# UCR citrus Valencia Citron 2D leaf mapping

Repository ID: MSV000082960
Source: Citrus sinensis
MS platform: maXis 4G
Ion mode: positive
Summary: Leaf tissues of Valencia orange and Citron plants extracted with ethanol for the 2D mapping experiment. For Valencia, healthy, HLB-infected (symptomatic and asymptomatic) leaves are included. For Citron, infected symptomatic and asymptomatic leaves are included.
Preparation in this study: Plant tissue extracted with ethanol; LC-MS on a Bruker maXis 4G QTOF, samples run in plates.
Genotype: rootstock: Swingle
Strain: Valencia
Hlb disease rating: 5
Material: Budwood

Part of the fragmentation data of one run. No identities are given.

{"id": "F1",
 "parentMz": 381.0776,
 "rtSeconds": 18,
 "moz": [86.9310,97.0215,116.0692,132.0059,144.1032,148.0781,150.0526,154.8228,156.0588,172.9771,174.0358,178.0495,188.0153,200.0728,202.0661,218.1395,219.0336,221.1166,228.0495,236.1483,237.0316,246.0612,264.0612,267.0498,338.1226,379.1219,379.2525,381.0775],
 "relInt": [2,1,11,2,2,1,2,2,1,1,1,2,2,1,1,3,2,3,2,2,1,3,2,2,2,2,1,100]}

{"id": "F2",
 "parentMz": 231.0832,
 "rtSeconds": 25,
 "moz": [106.8708,119.0354,127.0407,130.0966,139.0318,141.0662,143.0077,143.0872,146.9839,151.0363,168.1024,170.0795,171.0241,175.0343,176.0562,179.0146,184.1006,185.0032,185.0355,186.1023,186.9787,188.0381,188.9989,196.0868,200.0452,213.0414,214.0161,231.0826],
 "relInt": [7,12,6,7,17,6,9,7,9,7,10,21,6,15,12,7,8,8,22,10,9,7,8,8,8,11,15,100]}

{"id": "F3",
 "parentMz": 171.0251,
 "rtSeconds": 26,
 "moz": [84.0326,84.9562,96.0409,97.0281,98.0568,99.0475,114.0523,115.0336,130.0506,142.0512,143.0062,150.0165,152.0359,152.0663,152.0911,153.0281,153.1324,154.0479,162.0589,165.0084,169.0289,171.0249],
 "relInt": [5,4,3,3,4,6,5,5,4,32,7,7,9,5,2,4,3,3,7,5,5,100]}

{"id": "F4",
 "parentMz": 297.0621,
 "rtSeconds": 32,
 "moz": [85.0245,105.0340,117.0540,121.0602,123.1175,127.0405,144.1004,145.0488,145.1011,175.0167,175.0386,185.9229,193.0189,201.1172,212.9517,223.1911,229.1011,231.0456,241.0729,246.0061,249.0647,250.0614,259.1507,268.9313,276.9990,279.0442,292.0453,295.1441],
 "relInt": [21,39,21,20,15,29,100,53,17,18,13,16,12,15,17,13,13,28,15,15,53,14,12,17,13,17,14,23]}

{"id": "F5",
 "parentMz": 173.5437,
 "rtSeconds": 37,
 "moz": [75.0248,98.9753,106.0100,119.0162,120.0537,124.9834,127.0374,128.0205,130.0629,134.9943,139.0326,140.0309,142.0194,146.9890,150.0170,151.0297,151.9957,156.1137,160.9965,162.0369,164.0104,171.0400,171.1050,171.1937],
 "relInt": [5,4,4,3,3,5,5,4,3,8,7,4,5,4,8,6,5,3,5,19,4,100,2,4]}

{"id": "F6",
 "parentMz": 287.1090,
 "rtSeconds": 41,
 "moz": [111.0438,121.0258,127.0342,140.0415,140.0688,142.9999,147.1140,154.9994,156.9657,174.9872,179.0392,190.0271,190.9809,191.0706,194.0406,210.0453,214.0497,221.0484,229.0967,234.9507,237.8797,245.1152,263.0554,264.9091,265.8881,267.1605,279.9929,287.1088],
 "relInt": [5,7,10,5,16,8,7,11,6,6,8,5,5,6,7,8,5,6,8,8,5,6,9,8,6,6,6,100]}

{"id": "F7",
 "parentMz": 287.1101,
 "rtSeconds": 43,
 "moz": [107.0765,112.0756,140.0705,147.0130,153.0386,159.0772,161.0069,196.0189,203.0545,208.9445,211.0245,214.9866,220.9302,229.0900,230.0885,235.0315,237.0216,243.0952,244.1264,248.0809,252.9596,264.9088,269.0420,269.0620,279.0623,282.9564,285.1237,287.1098],
 "relInt": [16,14,21,9,8,13,15,9,10,10,8,8,9,15,12,18,7,17,7,16,19,10,10,9,7,7,8,100]}

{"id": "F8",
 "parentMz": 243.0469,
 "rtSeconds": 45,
 "moz": [124.0480,128.0602,128.1013,131.0504,135.0432,143.0174,145.0678,156.0334,162.9674,163.9877,165.1795,171.0436,174.0663,181.0587,187.0406,189.0508,196.9687,198.9564,200.0770,201.0491,211.0789,212.0159,212.0345,215.0640,222.9450,226.9926,234.9850,236.0345],
 "relInt": [51,30,22,46,22,36,25,26,28,21,37,37,30,32,34,100,37,34,21,63,20,43,33,30,37,49,29,26]}

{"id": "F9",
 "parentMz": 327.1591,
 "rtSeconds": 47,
 "moz": [83.0491,85.0282,93.0346,120.0436,126.0909,131.0462,149.0785,157.0493,158.9670,162.0775,166.0829,196.0651,197.0947,201.0503,201.0957,217.0315,228.0667,239.0696,241.0509,255.0947,261.0760,265.1200,271.1054,273.0805,284.1884,285.1087,325.0902,327.1608],
 "relInt": [16,7,7,7,9,9,17,8,9,8,8,8,10,10,8,8,8,21,9,10,8,7,16,10,10,14,15,100]}

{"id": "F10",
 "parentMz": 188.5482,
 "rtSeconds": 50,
 "moz": [117.0156,117.0508,118.0863,124.1096,137.0286,140.0023,143.9985,145.0448,159.9587,160.0744,163.0454,164.0483,171.0368,176.0274,176.0512,177.0403,181.9873,186.0462],
 "relInt": [10,10,12,11,12,9,25,12,9,67,18,14,14,12,27,100,7,38]}

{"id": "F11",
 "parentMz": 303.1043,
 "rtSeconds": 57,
 "moz": [139.0322,151.0437,153.0580,156.0809,165.0530,168.9857,173.0925,183.1166,184.0589,185.1332,186.0900,191.0057,193.0509,201.0667,250.0622,259.0825,260.1005,266.1165,270.0228,281.0358,281.9181,283.0065,286.0691,288.0430,290.9791,301.0399,301.1193,303.1028],
 "relInt": [4,3,5,3,3,4,4,4,5,7,4,5,7,7,4,7,4,4,4,8,8,4,5,4,5,4,12,100]}

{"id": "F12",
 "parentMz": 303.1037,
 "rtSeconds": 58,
 "moz": [85.0262,133.1033,146.0619,151.0410,155.0261,161.0599,164.0942,177.0613,193.0300,208.0342,233.0880,236.1127,241.0866,259.0911,263.0206,263.0929,271.0477,276.0804,282.0635,287.0681,288.0396,290.0547,294.1492,299.0436,300.9828,301.0460,301.1225,303.1046],
 "relInt": [2,2,2,2,3,3,3,3,3,2,2,3,3,21,3,2,2,2,3,3,2,2,3,7,3,5,29,100]}

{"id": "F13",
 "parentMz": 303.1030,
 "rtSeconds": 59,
 "moz": [84.0200,117.0694,132.0679,153.9629,155.0759,179.0495,181.0480,189.0520,190.0484,204.9398,207.0487,214.0829,214.7624,217.0532,226.0408,231.0361,234.9915,239.0170,253.0421,259.0959,260.0990,261.1015,263.0202,270.0646,271.1102,299.0469,301.1240,303.1029],
 "relInt": [4,4,5,4,5,5,4,4,5,8,3,7,3,8,4,4,7,7,5,27,4,5,4,4,5,5,100,50]}

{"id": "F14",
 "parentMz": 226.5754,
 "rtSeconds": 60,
 "moz": [85.0292,131.0063,131.0484,138.9525,141.9552,142.0797,147.0617,161.0181,167.0723,172.0165,172.0526,175.0385,176.9788,184.9684,187.0408,193.0447,193.9754,199.9703,204.9207,204.9841,206.0633,207.9746,209.1318,215.0626,216.9744,217.0634,219.0195,223.0461],
 "relInt": [38,30,21,21,21,23,42,25,26,30,29,49,32,35,59,22,22,22,26,25,54,36,31,100,31,24,27,27]}

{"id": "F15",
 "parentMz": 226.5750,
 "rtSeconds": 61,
 "moz": [85.0295,88.0464,129.0539,131.0512,140.9692,148.0522,149.0208,155.0846,158.0734,158.9689,159.0419,163.0505,168.9569,169.0718,170.0742,173.0619,175.0356,177.0042,187.0377,199.0380,201.0869,202.9737,204.9787,206.0624,213.0524,214.0608,215.0675,216.0702],
 "relInt": [9,13,14,21,13,11,13,10,9,10,18,12,13,16,11,20,50,11,12,10,21,11,11,12,19,34,100,25]}

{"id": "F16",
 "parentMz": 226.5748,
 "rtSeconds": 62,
 "moz": [85.0264,105.0333,132.0268,137.0187,156.9555,167.0635,173.1004,174.0445,174.9551,175.0373,176.9666,177.0052,184.9666,186.9578,187.0497,187.0838,191.0383,201.0038,201.0500,205.0345,207.9815,211.0702,211.9281,213.0565,214.0620,215.0725,225.0339,225.0729],
 "relInt": [25,18,21,32,20,20,19,21,18,100,22,20,35,23,36,21,16,21,26,16,21,19,23,38,35,21,18,16]}

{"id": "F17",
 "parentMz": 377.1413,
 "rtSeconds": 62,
 "moz": [97.0284,127.0364,128.0428,145.0482,151.0365,181.0876,185.0160,189.0337,199.0332,214.0379,231.0447,233.0347,234.9865,249.0576,250.0754,251.0746,259.1084,290.1070,303.3342,311.0410,330.6956,339.0652,353.0944,375.0117,375.0454,375.1064,375.1417,377.1375],
 "relInt": [3,30,6,4,3,2,2,3,2,2,2,2,2,8,2,2,2,2,3,2,2,8,2,3,2,4,2,100]}

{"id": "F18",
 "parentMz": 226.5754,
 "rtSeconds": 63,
 "moz": [88.9519,97.0633,121.0284,127.0360,133.0645,137.0246,158.9958,166.9532,168.9587,168.9954,175.0354,176.9821,177.0130,184.9643,184.9835,186.9743,187.0346,191.0372,192.0281,193.0104,196.0273,207.9901,209.9731,213.0529,215.0688,218.0262,225.0311,225.0716],
 "relInt": [34,35,100,36,35,36,31,52,29,31,39,30,35,43,43,40,56,31,27,67,56,59,38,71,55,36,29,31]}

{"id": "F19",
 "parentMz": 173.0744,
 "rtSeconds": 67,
 "moz": [102.9700,118.0661,119.0544,124.0559,127.0701,128.0723,128.9832,148.0260,150.0143,150.0720,165.0689,166.0762,171.0900,173.0742],
 "relInt": [2,4,2,2,100,2,3,2,4,53,7,9,3,2]}

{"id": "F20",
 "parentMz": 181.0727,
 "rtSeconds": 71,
 "moz": [95.9722,113.0558,113.9834,121.0640,131.9781,132.0780,135.0277,135.0680,136.0076,138.0624,141.9556,144.0764,155.0828,157.9658,158.0697,158.9939,159.0740,159.9675,165.0702,175.0286,177.9821,179.0790,181.0689],
 "relInt": [3,5,3,4,5,3,3,100,4,5,2,4,4,9,84,5,4,11,4,3,13,7,21]}

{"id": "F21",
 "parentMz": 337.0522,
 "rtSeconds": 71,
 "moz": [85.0239,105.0322,120.0804,127.0348,128.0350,139.0777,145.1097,157.0840,173.0824,191.1255,193.0628,197.0819,200.0955,241.9980,253.1078,266.1223,275.1369,277.0932,283.0755,289.1289,294.0567,303.1289,321.1414,324.6924,329.1041,335.1039,335.1302,337.0507],
 "relInt": [5,3,5,3,3,3,3,10,4,4,3,4,5,3,3,4,3,4,4,4,5,5,10,3,3,9,10,100]}

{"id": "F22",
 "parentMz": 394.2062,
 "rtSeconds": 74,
 "moz": [127.0349,128.1054,144.0996,146.1163,177.0545,197.0771,234.0766,235.0704,248.1577,269.0615,270.0753,290.1573,291.1646,294.0735,298.0756,307.0441,308.1700,309.1726,313.1130,318.0511,329.0213,340.0772,361.8160,364.0643,368.0948,379.0945,392.1911,394.2087],
 "relInt": [4,12,4,3,5,3,12,4,7,4,4,9,3,5,4,6,92,17,4,3,4,9,5,3,4,6,10,100]}

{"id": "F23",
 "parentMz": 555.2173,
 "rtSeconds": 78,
 "moz": [132.0798,146.0583,159.0923,170.0599,177.0555,188.0699,189.0723,205.0960,206.0997,555.2108],
 "relInt": [5,16,5,3,3,83,8,100,11,2]}

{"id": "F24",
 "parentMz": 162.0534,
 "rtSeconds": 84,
 "moz": [139.9821,144.0806,145.1003,155.0610,162.0558],
 "relInt": [9,55,5,8,100]}

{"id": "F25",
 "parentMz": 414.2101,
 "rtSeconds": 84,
 "moz": [83.0494,85.0259,97.0282,109.0257,112.0780,121.0633,122.0665,127.0387,130.0840,131.0928,136.0610,137.0591,145.0271,145.0479,149.0597,152.1053,174.0756,175.0613,177.0546,178.0583,187.0607,207.0666,227.0905,314.1606,396.2018,412.0949,412.1440,414.2118],
 "relInt": [4,2,3,2,2,25,3,4,5,2,42,4,2,2,2,21,9,3,8,3,3,2,2,2,6,6,27,100]}

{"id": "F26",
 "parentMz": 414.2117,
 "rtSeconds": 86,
 "moz": [81.0715,121.0638,130.0846,136.0606,137.0637,149.0565,149.0923,151.1089,152.1030,159.0797,174.0461,174.0747,175.0749,177.0502,178.0472,187.0616,200.0691,205.1150,245.0972,334.0856,352.2105,368.0950,396.2000,398.2067,412.0988,412.1464,412.2030,414.2124],
 "relInt": [4,12,19,42,5,6,3,3,7,5,4,37,5,4,3,3,3,3,4,3,4,3,5,3,11,31,6,100]}

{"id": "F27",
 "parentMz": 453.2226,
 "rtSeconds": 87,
 "moz": [81.0321,112.0500,112.0751,121.0584,132.0471,136.0766,138.0948,140.0705,145.0294,152.1074,154.0499,158.0820,167.0285,175.0907,177.0553,202.0864,203.0859,274.1371,275.9914,284.1112,297.1068,302.1306,309.0148,319.0796,397.2245,451.1302,451.1984,453.2243],
 "relInt": [3,3,19,4,3,4,3,15,6,9,8,9,3,3,31,5,5,4,3,6,3,3,4,3,3,3,5,100]}

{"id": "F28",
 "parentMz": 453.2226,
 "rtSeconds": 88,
 "moz": [97.0286,112.0780,122.0628,123.0789,127.0371,140.0690,145.0256,149.0580,154.0474,155.0680,167.0703,177.0213,177.0554,182.0309,185.0865,203.0859,208.0616,235.0910,274.1017,281.1363,295.1136,299.1012,361.0695,420.1217,434.1287,450.1976,451.1752,453.2252],
 "relInt": [8,36,9,10,16,27,17,10,8,18,22,8,51,8,9,9,8,10,10,8,16,11,8,8,14,8,16,100]}

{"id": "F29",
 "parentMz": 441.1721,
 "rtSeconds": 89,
 "moz": [85.0275,127.0366,145.0521,146.0650,150.0587,157.0632,160.0719,173.1301,177.0554,183.0966,207.0612,215.0800,220.1121,237.0335,239.0246,278.1129,279.1232,302.1012,307.0613,311.1229,346.1484,364.1574,379.1723,403.0983,439.1230,439.1684,439.2194,441.1717],
 "relInt": [13,10,12,5,5,6,11,5,23,6,5,5,5,6,7,6,5,5,7,5,5,5,8,5,6,6,11,100]}

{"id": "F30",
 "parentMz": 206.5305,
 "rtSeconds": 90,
 "moz": [85.0266,86.9511,86.9751,105.0344,120.0476,140.0730,147.0783,149.0970,150.0919,150.9883,159.1163,160.0712,161.1192,162.0063,163.0716,167.0620,174.9863,176.9948,185.0409,188.0857,194.0594,195.0141,196.0613,202.9846],
 "relInt": [8,11,11,100,6,13,12,7,10,5,12,10,7,18,24,9,10,12,9,11,17,22,10,12]}

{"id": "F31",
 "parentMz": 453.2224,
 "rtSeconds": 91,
 "moz": [83.0481,127.0403,145.0469,146.0560,147.0429,148.0745,159.0667,160.0749,161.0772,177.0537,178.0483,178.0839,191.1145,192.1195,202.0826,206.0443,207.0459,218.0781,220.0985,227.0948,238.0850,242.1143,272.1299,290.1364,291.1406,404.1742,451.1329,453.2213],
 "relInt": [4,6,4,4,3,21,3,35,6,11,16,4,7,3,3,51,5,3,3,3,3,3,3,10,4,5,3,100]}

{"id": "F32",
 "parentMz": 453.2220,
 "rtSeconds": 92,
 "moz": [87.0060,105.0182,109.0270,111.0488,127.0376,132.0463,145.0303,145.0504,148.0744,153.1241,160.0738,169.1192,172.1389,177.0531,178.0512,191.1156,198.0889,206.0419,231.0464,241.1415,249.0625,259.1463,287.0458,290.1379,304.1011,353.6505,436.1802,453.2191],
 "relInt": [12,8,9,9,22,8,11,10,17,10,49,12,8,31,20,14,8,73,14,9,10,8,12,15,8,8,8,100]}

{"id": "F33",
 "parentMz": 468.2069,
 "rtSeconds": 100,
 "moz": [110.9724,127.0355,142.0836,166.0885,177.0535,181.0856,184.0964,198.0742,202.1060,216.0835,220.1089,253.1348,269.1757,271.0533,287.0431,289.1472,306.1370,310.1265,328.1398,329.1447,346.1462,364.1600,365.1577,382.1720,443.0526,444.0495,466.2018,468.2013],
 "relInt": [15,17,11,15,73,13,37,14,56,28,18,14,11,12,38,13,18,14,79,10,56,100,24,11,48,11,17,47]}

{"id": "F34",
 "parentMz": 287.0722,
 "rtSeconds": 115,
 "moz": [129.0722,132.1006,146.0631,150.0556,159.0945,175.0374,179.0920,191.0297,199.0532,202.9626,207.0547,217.0400,224.1593,225.0786,226.1808,234.0368,235.0976,267.1711,269.1847,271.0545,275.0463,277.0962,278.1505,279.1178,283.0951,285.0833,285.1993,287.0711],
 "relInt": [8,8,9,9,7,12,7,9,6,6,6,7,7,7,8,7,6,12,6,7,7,8,10,7,7,10,9,100]}

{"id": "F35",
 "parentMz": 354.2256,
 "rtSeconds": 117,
 "moz": [93.0702,105.0187,130.0858,131.0891,151.0771,175.0396,176.0417,177.0088,200.0608,207.0629,224.0319,231.0439,247.0283,267.1510,272.0913,287.0176,290.0663,292.0529,321.0548,325.0665,329.0625,332.0243,332.0654,333.0758,334.1282,341.9526,343.0494,354.2281],
 "relInt": [9,10,100,11,13,11,16,20,6,45,10,8,6,8,9,7,8,7,8,7,7,6,28,9,8,7,7,52]}

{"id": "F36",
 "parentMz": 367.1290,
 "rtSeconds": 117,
 "moz": [76.0518,91.0558,119.0492,123.0781,127.0428,147.0135,147.0424,147.0778,148.0468,175.0861,177.0432,186.0559,187.1093,203.0766,207.0647,221.0921,229.0554,231.0475,252.7788,268.0303,274.0570,303.0519,305.0602,322.1016,349.1067,365.0822,365.1315,367.1293],
 "relInt": [5,4,10,3,4,5,100,4,10,14,4,6,7,13,9,11,4,4,3,3,5,3,3,7,5,12,4,21]}

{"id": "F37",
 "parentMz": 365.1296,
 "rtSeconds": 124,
 "moz": [81.0666,119.0494,125.1003,130.9971,169.1254,177.0519,178.0501,185.0764,190.0675,231.1403,240.1047,245.0917,263.1088,264.1157,269.0847,270.0384,286.7423,305.1126,306.1176,307.1226,311.8784,317.0742,323.1223,341.0647,345.1260,346.2545,363.2079,365.1248],
 "relInt": [7,7,8,8,7,11,9,7,9,8,7,41,14,8,9,9,8,27,8,8,8,11,8,11,9,8,10,100]}

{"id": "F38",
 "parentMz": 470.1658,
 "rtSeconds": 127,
 "moz": [107.0864,119.0848,127.0385,134.0321,145.0269,150.0597,158.0605,177.0540,178.0550,186.1154,205.1214,207.1369,219.0133,222.1112,223.1282,225.1511,226.1530,231.0457,265.0190,265.0717,289.1449,325.1110,385.1524,410.1624,435.5313,442.1971,467.1530,470.1687],
 "relInt": [5,5,10,5,17,6,4,60,8,4,5,10,7,100,15,6,4,6,4,4,5,5,8,4,4,4,8,39]}

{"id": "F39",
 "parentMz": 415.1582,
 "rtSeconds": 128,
 "moz": [91.0369,93.0710,109.0177,110.0324,128.0683,145.0491,149.0965,158.9958,165.0909,167.1041,171.1017,217.1277,219.1398,219.1801,231.0460,237.0315,249.0582,317.0620,327.1543,345.1540,359.0772,369.1643,371.1752,374.1227,413.0950,413.1374,413.2249,415.1552],
 "relInt": [16,36,15,15,20,27,59,21,21,28,17,27,16,20,17,20,16,37,17,17,17,31,16,22,18,86,23,100]}

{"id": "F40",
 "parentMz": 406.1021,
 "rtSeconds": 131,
 "moz": [83.0485,85.0267,121.0275,129.0200,133.1007,145.0429,151.0841,158.9961,177.0541,204.0239,220.0585,225.1495,233.0127,237.0266,245.1701,251.0383,267.0822,332.0729,333.0679,345.0251,349.1035,355.1034,360.0517,377.0581,390.1242,395.0653,401.0557,406.1017],
 "relInt": [6,5,4,4,4,4,4,4,4,5,4,5,4,13,4,4,4,4,7,5,4,7,8,10,5,6,4,100]}

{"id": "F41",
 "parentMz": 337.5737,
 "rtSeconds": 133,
 "moz": [135.1200,147.1118,149.0485,151.0394,157.0479,165.1331,177.0512,179.0266,194.1030,197.0804,237.0734,255.0878,266.0413,272.0423,275.0508,293.9995,295.0526,295.1173,305.1166,313.0570,313.0799,317.0578,320.1218,321.0992,326.0617,327.0541,331.0999,335.0709],
 "relInt": [11,12,11,12,11,15,11,11,12,11,16,12,27,11,25,11,11,11,14,16,11,31,11,19,100,13,11,25]}

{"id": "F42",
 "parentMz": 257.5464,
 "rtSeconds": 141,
 "moz": [101.0073,115.0554,116.9864,133.1024,137.0273,147.0779,155.0454,173.1292,177.0049,189.1289,191.0262,207.1356,215.0516,216.0878,217.0464,217.0931,227.0287,227.0681,229.0089,229.0486,229.1012,231.0156,234.9518,237.0270,243.0592,244.0740,245.0395,254.0408],
 "relInt": [31,38,48,30,29,38,36,35,40,38,37,38,37,34,38,32,44,56,33,82,31,78,33,36,35,39,100,59]}

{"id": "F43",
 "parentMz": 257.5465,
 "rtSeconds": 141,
 "moz": [107.0844,108.0519,115.0749,131.0066,134.9935,137.0221,145.0969,146.9992,174.0230,177.0069,189.0549,189.1185,200.0275,201.0558,205.0489,209.1612,211.0722,212.0502,217.0478,225.0060,227.0699,229.0486,234.9537,237.0321,239.1350,245.0547,254.0235,254.0474],
 "relInt": [27,32,36,33,58,52,40,29,31,68,36,33,49,51,72,29,28,36,99,46,100,40,32,39,29,36,35,98]}

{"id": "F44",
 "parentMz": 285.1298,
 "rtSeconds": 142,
 "moz": [85.0234,96.8572,121.0561,135.1193,140.0727,151.0721,158.1103,166.0827,170.0614,173.1334,177.1261,189.0337,191.0291,201.0047,217.0669,219.1385,230.1205,233.0741,237.0272,237.0652,242.0798,244.9415,249.1107,261.0443,263.0784,263.0951,275.0946,285.1301],
 "relInt": [7,8,8,8,9,6,6,7,7,9,9,7,11,12,8,8,6,20,7,6,9,7,8,9,8,9,7,100]}

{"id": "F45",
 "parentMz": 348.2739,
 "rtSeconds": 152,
 "moz": [96.0891,131.0829,138.0620,147.1202,153.0092,157.8881,158.9978,207.0687,220.0179,229.2020,243.0758,255.0743,269.0882,273.0790,276.2301,283.1055,290.1161,307.1203,311.0970,319.0724,328.0822,328.1786,329.1149,330.1169,330.2654,331.2648,346.2570,348.2729],
 "relInt": [2,3,2,3,2,3,2,3,2,2,2,4,3,3,3,4,3,3,7,2,6,3,8,4,11,2,4,100]}

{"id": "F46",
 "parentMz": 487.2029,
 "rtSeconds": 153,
 "moz": [85.0268,97.0298,139.1098,145.0503,145.0987,163.1083,165.0885,177.0531,196.0554,207.1367,223.1324,231.0491,237.0296,249.0614,255.0907,289.1359,325.1010,423.1836,425.1944,426.2106,467.0981,469.1828,470.1863,484.1455,484.2178,485.0979,485.1713,485.2229],
 "relInt": [17,14,15,13,18,13,18,35,17,16,30,18,16,23,14,16,13,17,24,20,26,65,23,15,57,100,33,60]}

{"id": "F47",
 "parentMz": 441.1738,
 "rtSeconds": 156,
 "moz": [127.0366,133.1025,149.1268,173.1213,173.1354,175.1535,191.1423,193.0007,197.1132,213.0202,227.0776,231.0472,258.1080,259.1086,288.0463,289.0516,290.0621,299.1202,301.1463,319.1405,370.1146,379.1789,382.1737,397.1852,423.1570,439.1510,439.1962,441.1756],
 "relInt": [6,6,6,5,8,7,5,5,6,4,4,6,9,7,8,9,6,4,6,5,5,12,5,14,14,9,6,100]}

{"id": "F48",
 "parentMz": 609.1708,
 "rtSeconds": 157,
 "moz": [99.0421,103.0384,145.0485,149.0968,219.1006,220.1043,221.1082,237.1089,281.1346,301.0703,302.0778,303.0492,303.0868,304.0550,311.1498,313.0681,341.1373,343.0822,344.0785,351.1364,355.1244,427.1040,445.1025,463.1250,465.1350,606.1938,607.2042,607.2501],
 "relInt": [14,11,27,10,70,12,11,14,10,59,10,100,13,30,11,14,12,52,13,15,9,12,16,23,11,19,10,20]}

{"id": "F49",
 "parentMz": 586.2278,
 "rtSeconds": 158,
 "moz": [119.0470,147.0435,174.0905,175.0372,200.1063,207.0645,208.0673,218.1163,219.1212,228.1037,260.1288,336.1483,380.1700,381.1713,382.1781,586.2269],
 "relInt": [2,5,5,10,6,28,3,23,5,2,2,3,75,14,3,100]}

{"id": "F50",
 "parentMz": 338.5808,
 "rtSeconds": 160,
 "moz": [98.9809,121.0630,142.9639,143.0140,147.0040,151.0338,153.0191,161.1009,180.0452,214.0982,215.1084,216.0815,245.0312,250.0316,251.2086,254.1081,255.0276,263.0606,271.0619,272.0645,285.9820,303.1292,313.9260,318.0684,322.6503,324.0857,327.0729,329.8104],
 "relInt": [12,15,12,14,15,15,14,16,12,16,15,13,14,17,14,14,17,14,100,23,13,12,13,47,23,12,32,12]}

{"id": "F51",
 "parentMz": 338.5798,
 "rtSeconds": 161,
 "moz": [121.0563,150.9713,157.0245,163.0389,175.0409,175.1154,184.1114,188.0048,201.0745,234.0844,236.9452,238.0347,246.0590,259.0346,271.0583,273.3399,280.9641,281.1766,287.0477,292.1111,295.9248,301.1118,303.0712,309.0702,315.1011,320.0713,327.0721,337.0493],
 "relInt": [14,10,9,8,8,10,10,7,8,8,8,9,7,8,100,11,7,8,8,9,9,10,9,8,8,9,8,8]}
